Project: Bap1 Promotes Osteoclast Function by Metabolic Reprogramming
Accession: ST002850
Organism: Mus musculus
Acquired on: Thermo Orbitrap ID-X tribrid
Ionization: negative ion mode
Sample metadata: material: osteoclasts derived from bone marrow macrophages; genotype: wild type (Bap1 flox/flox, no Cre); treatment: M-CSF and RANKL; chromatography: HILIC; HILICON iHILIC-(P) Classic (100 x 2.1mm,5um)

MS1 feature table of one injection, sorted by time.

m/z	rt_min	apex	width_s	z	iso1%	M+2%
173.497	4.94	1.5e4	21	-	-	-
282.094	4.94	1.4e4	10	-	-	-
98.061	4.94	1.2e4	12	-	-	-
77.025	4.94	9.8e3	14	-	-	-
100.040	4.94	9.2e3	7	-	-	-
148.040	4.94	8.9e3	56	-	-	-
269.249	4.94	6.6e3	24	-	-	-
68.578	4.94	5.0e3	12	-	-	-
270.812	4.94	5.0e3	56	-	-	-
168.078	4.94	5.0e3	12	-	-	-
371.094	4.94	4.8e3	9	-	-	-
110.025	4.94	4.7e3	58	-	-	-
84.009	4.94	4.6e3	16	-	-	-
412.072	4.94	4.3e3	16	-	-	-
99.045	4.94	4.2e3	51	-	-	-
156.067	4.94	3.1e3	39	-	-	-
141.067	4.94	2.4e3	14	-	-	-
213.150	4.94	2.4e3	44	-	-	-
83.026	4.94	2.4e3	19	-	-	-
148.051	4.94	2.3e3	60	-	-	-
159.103	4.94	2.1e3	12	-	-	-
174.986	4.94	2.1e3	17	-	-	-
485.309	4.94	1.9e3	19	-	-	-
93.009	4.97	3.5e4	16	-	-	-
308.089	4.97	2.7e4	14	-	-	-
330.061	4.97	2.0e4	12	-	-	-
625.193	4.97	1.3e4	12	1	20	-
599.197	4.97	7.5e3	9	-	-	-
77.025	4.97	7.3e3	14	-	-	-
308.118	4.97	6.5e3	12	-	-	-
639.189	4.97	6.1e3	10	-	-	-
408.024	4.97	3.8e3	12	-	-	-
156.946	4.97	3.1e3	33	-	-	-
69.009	4.97	2.3e3	10	-	-	-
103.015	4.97	2.0e3	60	-	-	-
243.124	4.97	1.7e3	12	-	-	-
123.902	4.99	3.0e4	10	-	-	-
159.066	4.99	6.5e3	14	-	-	-
205.160	4.99	4.1e3	49	-	-	-
394.077	5.02	1.6e4	7	-	-	-
532.082	5.02	1.5e4	5	-	-	-
357.225	5.02	6.2e3	9	-	-	-
329.219	5.02	5.8e3	9	-	-	-
556.026	5.02	5.6e3	7	-	-	-
93.019	5.02	4.6e3	12	-	-	-
297.244	5.02	4.2e3	70	-	-	-
77.015	5.02	3.9e3	12	-	-	-
444.039	5.02	3.7e3	7	-	-	-
332.146	5.02	3.3e3	9	-	-	-
111.056	5.02	2.4e3	12	-	-	-
360.086	5.02	1.9e3	9	-	-	-
181.070	5.05	2.0e4	9	1	8	-
222.099	5.05	1.9e4	7	-	-	-
612.376	5.05	1.3e4	12	-	-	-
612.368	5.05	8.1e3	9	1	40	-
93.035	5.05	7.2e3	10	-	-	-
163.040	5.05	6.7e3	9	-	-	-
119.050	5.05	6.5e3	9	-	-	-
292.060	5.05	3.5e3	7	-	-	-
284.942	5.05	2.4e3	21	-	-	-
110.036	5.05	2.2e3	24	-	-	-
272.091	5.08	1.7e4	9	-	-	-
384.085	5.08	7.2e3	9	-	-	-
293.065	5.08	6.5e3	19	-	-	-
415.229	5.08	3.1e3	9	-	-	-
611.142	5.08	2.9e3	7	-	-	-
146.082	5.08	2.8e3	7	-	-	-
666.063	5.08	2.0e3	7	-	-	-
496.079	5.11	1.4e4	9	-	-	-
222.971	5.11	1.0e4	10	-	-	-
496.073	5.11	9.4e3	9	-	-	-
322.073	5.11	7.9e3	19	-	-	-
187.109	5.11	7.8e3	9	-	-	-
384.081	5.11	7.2e3	10	-	-	-
178.884	5.11	5.7e3	17	-	-	-
146.962	5.11	5.1e3	17	-	-	-
608.073	5.11	4.2e3	7	-	-	-
196.029	5.11	3.6e3	12	-	-	-
472.256	5.11	2.7e3	10	-	-	-
110.636	5.11	2.0e3	12	-	-	-
170.952	5.11	2.0e3	19	-	-	-
540.320	5.11	1.9e3	10	-	-	-
111.012	5.11	1.8e3	16	-	-	-
264.934	5.14	3.5e4	21	-	-	-
110.988	5.14	3.5e4	16	-	-	-
244.960	5.14	2.2e4	19	-	-	-
110.989	5.14	1.6e4	17	-	-	-
356.952	5.14	1.3e4	16	-	-	-
468.948	5.14	1.2e4	12	-	-	-
212.934	5.14	6.1e3	16	-	-	-
415.233	5.14	5.0e3	7	-	-	-
211.911	5.14	4.7e3	19	-	-	-
436.896	5.14	4.6e3	16	-	-	-
118.951	5.14	4.3e3	21	-	-	-
154.992	5.14	4.0e3	9	-	-	-
283.945	5.14	3.7e3	19	-	-	-
158.925	5.14	3.1e3	17	-	-	-
78.963	5.14	3.1e3	16	-	-	-
642.873	5.14	2.9e3	7	-	-	-
492.887	5.14	2.1e3	10	-	-	-
194.901	5.14	2.1e3	19	-	-	-
265.934	5.14	1.9e3	16	-	-	-
190.943	5.14	1.6e3	9	-	-	-
78.961	5.17	8.8e3	14	-	-	-
165.034	5.17	6.9e3	10	-	-	-
514.912	5.17	6.0e3	14	-	-	-
608.901	5.17	5.7e3	9	-	-	-
173.981	5.17	5.4e3	23	-	-	-
454.949	5.17	3.6e3	7	-	-	-
172.941	5.17	2.8e3	14	-	-	-
378.932	5.17	2.7e3	17	-	-	-
78.954	5.17	2.6e3	10	-	-	-
78.964	5.17	1.8e3	16	-	-	-
189.962	5.17	1.7e3	16	-	-	-
78.953	5.17	1.7e3	10	-	-	-
470.906	5.20	3.2e4	12	-	-	-
110.989	5.20	1.5e4	12	1	14	-
222.985	5.20	1.3e4	9	-	-	-
468.942	5.20	9.3e3	14	-	-	-
322.074	5.20	7.9e3	12	-	-	-
222.987	5.20	7.4e3	14	-	-	-
110.996	5.20	3.8e3	12	-	-	-
222.989	5.20	3.6e3	14	-	-	-
492.894	5.20	3.3e3	12	-	-	-
548.882	5.20	3.1e3	10	-	-	-
276.031	5.20	2.7e3	9	-	-	-
117.929	5.20	1.9e3	21	-	-	-
386.116	5.20	1.7e3	7	-	-	-
378.924	5.20	1.5e3	9	-	-	-
164.039	5.23	3.9e4	10	-	-	-
158.046	5.23	2.7e4	11	-	-	-
110.983	5.23	2.5e4	12	-	-	-
634.065	5.23	1.1e4	7	1	19	-
746.068	5.23	9.7e3	7	-	-	-
158.535	5.23	8.9e3	10	-	-	-
110.994	5.23	7.3e3	10	-	-	-
514.919	5.23	6.2e3	16	-	-	-
110.976	5.23	5.4e3	12	-	-	-
78.965	5.23	3.3e3	12	-	-	-
531.319	5.23	2.7e3	7	-	-	-
141.021	5.23	2.6e3	11	-	-	-
180.900	5.23	2.5e3	16	-	-	-
229.083	5.23	1.5e3	16	-	-	-
642.862	5.23	1.5e3	9	-	-	-
316.531	5.25	2.3e4	12	2	22	-
316.532	5.25	2.2e4	14	2	23	-
95.980	5.25	1.5e4	10	-	-	-
634.074	5.25	1.5e4	11	1	20	-
346.057	5.25	6.9e3	11	-	-	-
197.895	5.25	4.5e3	19	-	-	-
746.055	5.25	4.4e3	9	-	-	-
368.078	5.25	4.4e3	9	-	-	-
436.891	5.25	3.5e3	12	-	-	-
382.870	5.25	2.3e3	12	-	-	-
158.082	5.25	1.6e3	11	-	-	-
112.051	5.28	2.1e4	17	-	-	-
116.928	5.28	1.9e4	23	-	-	-
83.025	5.28	1.9e4	11	-	-	-
335.092	5.28	1.6e4	11	1	13	-
85.030	5.28	9.7e3	14	-	-	-
159.030	5.28	9.6e3	11	-	-	-
342.912	5.28	7.6e3	11	-	-	-
368.075	5.28	5.4e3	9	-	-	-
315.204	5.28	2.8e3	9	-	-	-
110.977	5.28	2.8e3	16	-	-	-
208.916	5.28	2.5e3	12	-	-	-
513.920	5.28	2.4e3	12	-	-	-
150.978	5.28	2.3e3	21	-	-	-
321.059	5.28	1.6e3	7	-	-	-
362.103	5.28	1.6e3	12	-	-	-
188.963	5.31	2.8e4	24	-	-	-
96.978	5.31	1.2e4	7	-	-	-
258.182	5.31	8.3e3	11	-	-	-
132.967	5.31	6.1e3	19	-	-	-
329.220	5.31	3.9e3	12	-	-	-
286.189	5.31	3.2e3	14	-	-	-
156.936	5.31	3.2e3	19	-	-	-
96.960	5.31	2.9e3	7	-	-	-
116.959	5.31	2.2e3	9	-	-	-
440.188	5.31	2.1e3	12	-	-	-
179.056	5.34	1.1e4	9	-	-	-
266.940	5.34	9.2e3	9	-	-	-
190.018	5.34	5.5e3	7	-	-	-
351.069	5.34	5.3e3	7	-	-	-
369.088	5.34	5.3e3	7	-	-	-
373.190	5.34	5.2e3	9	-	-	-
411.111	5.34	5.0e3	9	-	-	-
277.050	5.34	4.4e3	9	-	-	-
155.046	5.34	2.8e3	18	-	-	-
94.030	5.34	2.7e3	21	-	-	-
133.041	5.34	2.4e3	11	-	-	-
101.061	5.34	2.1e3	9	-	-	-
141.031	5.34	1.6e3	11	-	-	-
89.024	5.37	3.5e4	14	-	-	-
185.057	5.37	2.9e4	7	-	-	-
355.235	5.37	2.7e4	9	1	15	-
291.049	5.37	1.9e4	7	-	-	-
113.024	5.37	1.7e4	7	-	-	-
456.087	5.37	1.3e4	5	-	-	-
400.256	5.37	1.3e4	9	1	21	-
168.007	5.37	9.5e3	7	-	-	-
272.089	5.37	8.3e3	9	-	-	-
329.219	5.37	7.0e3	9	-	-	-
194.906	5.37	5.3e3	7	-	-	-
439.936	5.37	3.5e3	16	-	-	-
170.997	5.37	3.0e3	7	-	-	-
125.024	5.37	2.6e3	70	-	-	-
129.030	5.37	2.6e3	9	-	-	-
146.025	5.37	2.4e3	9	-	-	-
144.067	5.37	2.3e3	11	-	-	-
239.140	5.37	2.0e3	12	-	-	-
334.071	5.40	9.7e3	7	-	-	-
736.052	5.40	6.5e3	7	-	-	-
643.373	5.40	4.9e3	7	-	-	-
643.383	5.40	4.8e3	9	-	-	-
146.046	5.40	2.6e3	12	-	-	-
273.000	5.40	2.2e3	14	-	-	-
167.046	5.40	1.5e3	7	-	-	-
611.038	5.43	5.2e3	7	-	-	-
363.096	5.46	7.7e3	9	-	-	-
373.222	5.46	7.2e3	10	-	-	-
123.998	5.46	5.1e3	16	-	-	-
124.019	5.46	5.0e3	12	-	-	-
521.030	5.46	4.7e3	16	-	-	-
124.050	5.46	4.4e3	14	-	-	-
124.042	5.46	3.6e3	10	-	-	-
173.497	5.49	1.3e4	10	-	-	-
488.116	5.49	9.0e3	10	-	-	-
488.110	5.49	8.9e3	9	-	-	-
363.100	5.49	8.7e3	9	-	-	-
173.093	5.49	8.6e3	12	-	-	-
373.219	5.49	5.9e3	19	-	-	-
249.032	5.49	4.0e3	9	-	-	-
249.034	5.49	2.3e3	10	-	-	-
124.012	5.52	1.5e4	19	-	-	-
124.017	5.52	1.3e4	10	-	-	-
69.341	5.52	7.9e3	10	-	-	-
628.061	5.52	7.7e3	9	-	-	-
69.342	5.52	6.7e3	10	-	-	-
123.975	5.52	6.6e3	9	-	-	-
250.021	5.52	5.9e3	12	-	-	-
374.035	5.52	5.7e3	10	-	-	-
503.047	5.52	5.6e3	9	-	-	-
123.965	5.52	5.6e3	12	-	-	-
521.037	5.52	5.6e3	10	-	-	-
374.039	5.52	5.2e3	10	-	-	-
123.996	5.52	4.9e3	14	-	-	-
123.923	5.52	4.9e3	10	-	-	-
124.422	5.52	4.7e3	12	-	-	-
128.007	5.52	4.3e3	14	-	-	-
124.024	5.52	4.3e3	12	-	-	-
646.052	5.52	4.2e3	12	-	-	-
123.988	5.52	3.2e3	14	-	-	-
132.868	5.52	2.9e3	12	-	-	-
123.956	5.52	2.9e3	12	-	-	-
80.957	5.52	1.9e3	10	-	-	-
500.052	5.55	3.4e4	10	-	-	-
79.957	5.55	2.4e4	14	-	-	-
124.013	5.55	1.6e4	17	-	-	-
124.014	5.55	1.2e4	10	-	-	-
69.341	5.55	7.2e3	10	-	-	-
874.103	5.55	6.7e3	12	-	-	-
123.595	5.55	4.9e3	14	-	-	-
171.041	5.58	5.3e3	14	-	-	-
124.012	5.60	2.7e4	17	-	-	-
173.495	5.60	1.3e4	17	-	-	-
444.257	5.60	2.3e3	12	-	-	-
721.103	5.63	3.5e4	9	-	-	-
271.005	5.63	2.4e4	17	-	-	-
96.970	5.63	1.2e4	7	-	-	-
164.000	5.63	8.3e3	24	-	-	-
818.136	5.66	3.8e4	7	1	31	-
147.030	5.66	2.2e4	7	-	-	-
345.214	5.66	7.3e3	12	-	-	-
207.990	5.66	7.2e3	9	-	-	-
119.025	5.66	6.8e3	14	-	-	-
100.040	5.66	6.0e3	19	-	-	-
166.062	5.66	5.9e3	10	-	-	-
335.096	5.66	5.9e3	12	-	-	-
205.160	5.66	4.4e3	14	-	-	-
296.099	5.66	3.2e3	14	-	-	-
164.535	5.66	3.0e3	7	-	-	-
69.009	5.66	2.9e3	28	-	-	-
131.091	5.66	2.7e3	12	-	-	-
224.983	5.66	2.4e3	10	-	-	-
239.141	5.66	2.4e3	15	-	-	-
132.020	5.66	2.2e3	12	-	-	-
368.038	5.69	3.6e4	9	-	-	-
293.176	5.69	2.9e4	14	1	14	-
95.980	5.69	2.2e4	26	-	-	-
98.025	5.69	2.2e4	24	1	10	-
145.050	5.69	2.1e4	5	-	-	-
304.071	5.69	1.9e4	10	-	-	-
86.515	5.69	1.5e4	9	-	-	-
281.249	5.69	1.4e4	14	1	19	-
152.002	5.69	1.3e4	12	-	-	-
493.053	5.69	1.3e4	7	-	-	-
86.514	5.69	1.2e4	10	-	-	-
227.202	5.69	1.2e4	16	-	-	-
266.088	5.69	1.2e4	10	-	-	-
258.183	5.69	1.1e4	9	-	-	-
109.041	5.69	9.1e3	28	-	-	-
131.035	5.69	8.9e3	14	-	-	-
458.049	5.69	8.2e3	10	-	-	-
330.076	5.69	7.3e3	9	-	-	-
308.099	5.69	7.1e3	15	-	-	-
175.047	5.69	7.1e3	7	-	-	-
144.975	5.69	7.1e3	16	-	-	-
68.014	5.69	7.0e3	16	-	-	-
77.014	5.69	7.0e3	12	-	-	-
129.056	5.69	7.0e3	22	-	-	-
171.103	5.69	5.7e3	12	-	-	-
425.841	5.69	5.6e3	7	-	-	-
269.213	5.69	5.2e3	17	-	-	-
150.056	5.69	4.9e3	10	-	-	-
314.055	5.69	4.9e3	10	-	-	-
116.025	5.69	4.7e3	36	-	-	-
84.009	5.69	4.7e3	9	-	-	-
141.020	5.69	4.7e3	17	-	-	-
156.067	5.69	4.6e3	12	-	-	-
185.082	5.69	4.5e3	17	-	-	-
125.024	5.69	4.4e3	17	-	-	-
241.218	5.69	4.4e3	17	-	-	-
157.050	5.69	3.8e3	12	-	-	-
270.813	5.69	3.8e3	12	-	-	-
120.067	5.69	3.3e3	31	-	-	-
151.051	5.69	3.0e3	14	-	-	-
171.066	5.69	3.0e3	17	-	-	-
133.041	5.69	2.9e3	19	-	-	-
134.895	5.69	2.8e3	12	-	-	-
238.109	5.69	2.6e3	12	-	-	-
202.079	5.69	2.0e3	10	-	-	-
141.031	5.69	1.9e3	14	-	-	-
111.009	5.69	1.7e3	12	-	-	-
346.043	5.72	3.7e4	12	-	-	-
83.025	5.72	3.3e4	26	-	-	-
93.009	5.72	3.3e4	24	-	-	-
155.002	5.72	3.1e4	26	-	-	-
74.025	5.72	2.7e4	31	-	-	-
101.024	5.72	2.7e4	14	-	-	-
143.035	5.72	2.2e4	14	-	-	-
161.045	5.72	2.1e4	12	-	-	-
113.024	5.72	1.8e4	15	-	-	-
126.905	5.72	1.7e4	16	-	-	-
71.014	5.72	1.5e4	14	-	-	-
424.033	5.72	1.4e4	9	-	-	-
376.066	5.72	1.1e4	7	-	-	-
372.225	5.72	9.0e3	9	-	-	-
222.062	5.72	7.8e3	7	-	-	-
119.035	5.72	7.3e3	12	-	-	-
142.051	5.72	6.5e3	62	-	-	-
445.982	5.72	6.2e3	9	-	-	-
74.991	5.72	5.4e3	12	-	-	-
239.077	5.72	5.2e3	14	-	-	-
269.249	5.72	4.7e3	12	-	-	-
159.066	5.72	4.5e3	16	-	-	-
86.025	5.72	4.4e3	58	-	-	-
236.106	5.72	4.3e3	14	-	-	-
297.243	5.72	3.6e3	21	-	-	-
169.098	5.72	3.6e3	12	-	-	-
112.999	5.72	3.5e3	40	-	-	-
327.309	5.72	3.4e3	9	-	-	-
225.062	5.72	3.3e3	9	-	-	-
130.040	5.72	3.0e3	21	-	-	-
169.087	5.72	2.9e3	26	-	-	-
153.031	5.72	2.5e3	12	-	-	-
127.040	5.72	2.5e3	35	-	-	-
130.087	5.75	3.4e4	24	-	-	-
116.928	5.75	1.7e4	17	-	-	-
75.009	5.75	1.7e4	26	-	-	-
87.009	5.75	1.6e4	31	-	-	-
671.157	5.75	1.5e4	7	-	-	-
80.965	5.75	1.5e4	40	-	-	-
449.109	5.75	1.1e4	7	-	-	-
293.045	5.75	1.0e4	9	-	-	-
100.986	5.75	1.0e4	10	-	-	-
88.004	5.75	9.8e3	29	-	-	-
97.041	5.75	9.1e3	60	-	-	-
228.064	5.75	8.4e3	10	-	-	-
237.124	5.75	7.7e3	12	-	-	-
244.167	5.75	7.1e3	9	-	-	-
174.957	5.75	7.1e3	14	-	-	-
279.233	5.75	7.0e3	14	-	-	-
218.067	5.75	6.1e3	7	-	-	-
170.997	5.75	5.5e3	12	-	-	-
242.052	5.75	5.2e3	7	-	-	-
98.967	5.75	5.1e3	12	-	-	-
154.947	5.75	5.0e3	14	-	-	-
145.014	5.75	4.9e3	19	-	-	-
414.247	5.75	3.5e3	9	-	-	-
172.025	5.75	3.4e3	9	-	-	-
101.061	5.75	3.1e3	12	-	-	-
185.118	5.75	2.3e3	12	-	-	-
68.996	5.75	2.1e3	38	-	-	-
105.046	5.75	1.9e3	9	-	-	-
130.051	5.78	2.3e4	10	-	-	-
96.977	5.78	1.6e4	57	-	-	-
173.002	5.78	1.4e4	9	-	-	-
194.906	5.78	1.1e4	10	-	-	-
315.204	5.78	1.1e4	9	-	-	-
